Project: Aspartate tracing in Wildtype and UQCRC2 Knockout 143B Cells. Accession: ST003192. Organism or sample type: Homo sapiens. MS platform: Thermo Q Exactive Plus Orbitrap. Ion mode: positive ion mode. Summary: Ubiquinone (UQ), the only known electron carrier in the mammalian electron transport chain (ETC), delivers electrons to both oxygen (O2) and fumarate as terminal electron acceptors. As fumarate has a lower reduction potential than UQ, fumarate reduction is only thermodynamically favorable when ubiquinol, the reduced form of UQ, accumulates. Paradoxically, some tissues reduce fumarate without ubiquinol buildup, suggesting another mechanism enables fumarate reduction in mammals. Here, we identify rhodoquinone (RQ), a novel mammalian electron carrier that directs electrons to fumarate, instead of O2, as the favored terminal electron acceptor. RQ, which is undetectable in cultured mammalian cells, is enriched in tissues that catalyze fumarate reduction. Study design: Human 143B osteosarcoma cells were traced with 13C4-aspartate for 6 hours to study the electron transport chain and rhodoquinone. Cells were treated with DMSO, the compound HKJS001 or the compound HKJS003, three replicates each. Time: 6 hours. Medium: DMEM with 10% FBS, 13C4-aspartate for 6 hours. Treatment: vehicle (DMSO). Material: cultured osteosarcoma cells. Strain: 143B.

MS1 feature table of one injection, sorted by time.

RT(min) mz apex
8.57 365.207 6.4e4
8.59 346.046 2.8e5
8.59 139.123 1.4e5
8.59 417.376 1.2e5
8.59 233.077 8.8e4
8.59 145.134 8.4e4
8.59 164.067 7.6e4
8.59 151.075 5.7e4
8.59 184.169 5.0e4
8.62 108.012 1.7e5
8.62 72.045 1.6e5
8.62 134.045 1.3e5
8.62 227.114 1.2e5
8.62 251.069 1.2e5
8.64 519.178 1.8e5
8.64 333.176 1.8e5
8.64 150.027 1.3e5
8.64 455.074 8.5e4
8.64 391.193 6.3e4
8.66 250.093 3.4e5
8.66 87.044 3.2e5
8.66 615.174 2.6e5
8.66 144.065 1.2e5
8.66 166.122 1.1e5
8.66 157.097 1.0e5
8.69 298.096 2.2e5
8.69 291.064 2.0e5
8.69 245.059 1.7e5
8.69 290.080 9.6e4
8.69 76.022 9.3e4
8.71 162.022 2.7e5
8.71 100.022 1.0e5
8.74 184.103 1.9e5
8.78 513.139 3.8e5
8.78 184.042 2.6e5
8.78 184.004 1.8e5
8.81 216.063 3.1e5
8.83 140.011 3.4e5
8.83 156.042 3.0e5
8.85 113.060 1.1e5
8.88 578.226 4.0e5
8.88 91.784 2.2e5
8.90 149.057 2.9e5
8.90 263.049 2.1e5
8.93 131.034 2.9e5
8.93 428.107 2.6e5
8.93 126.003 2.0e5
8.93 148.052 1.6e5
8.95 264.047 2.1e5
8.95 186.073 1.7e5
8.95 153.077 1.5e5
8.95 79.042 1.3e5
8.97 286.591 3.0e5
9.00 85.029 2.7e5
9.00 353.095 2.6e5
9.00 80.050 2.5e5
9.00 107.070 1.6e5
9.00 131.047 1.4e5
9.02 116.071 2.5e5
9.02 317.082 2.0e5
9.02 351.033 1.5e5
9.04 198.085 2.2e5
9.04 118.061 1.8e5
9.04 93.045 1.2e5
9.04 120.102 1.0e5
9.04 331.076 5.0e4
9.07 162.076 4.0e5
9.07 115.087 2.7e5
9.07 337.017 1.2e5
9.07 124.041 1.1e5
9.07 218.150 7.1e4
9.07 141.102 4.8e4
9.09 187.001 1.6e5
9.09 230.991 1.2e5
9.09 170.092 1.1e5
9.09 303.067 1.0e5
9.09 246.156 8.3e4
9.09 98.060 7.7e4
9.09 791.152 7.0e4
9.09 760.219 5.3e4
9.12 144.065 2.7e5
9.12 340.027 2.1e5
9.12 139.988 1.7e5
9.12 250.051 1.5e5
9.12 212.105 1.5e5
9.12 271.103 1.2e5
9.12 129.066 1.0e5
9.12 285.119 9.4e4
9.12 157.097 8.4e4
9.12 157.988 7.3e4
9.12 116.962 5.0e4
9.12 324.997 4.6e4
9.14 91.050 3.7e5
9.14 120.048 1.6e5
9.14 339.079 8.2e4
9.14 197.040 7.5e4
9.14 561.196 7.5e4
9.14 293.065 6.4e4
9.14 450.018 5.2e4
9.14 284.294 4.8e4
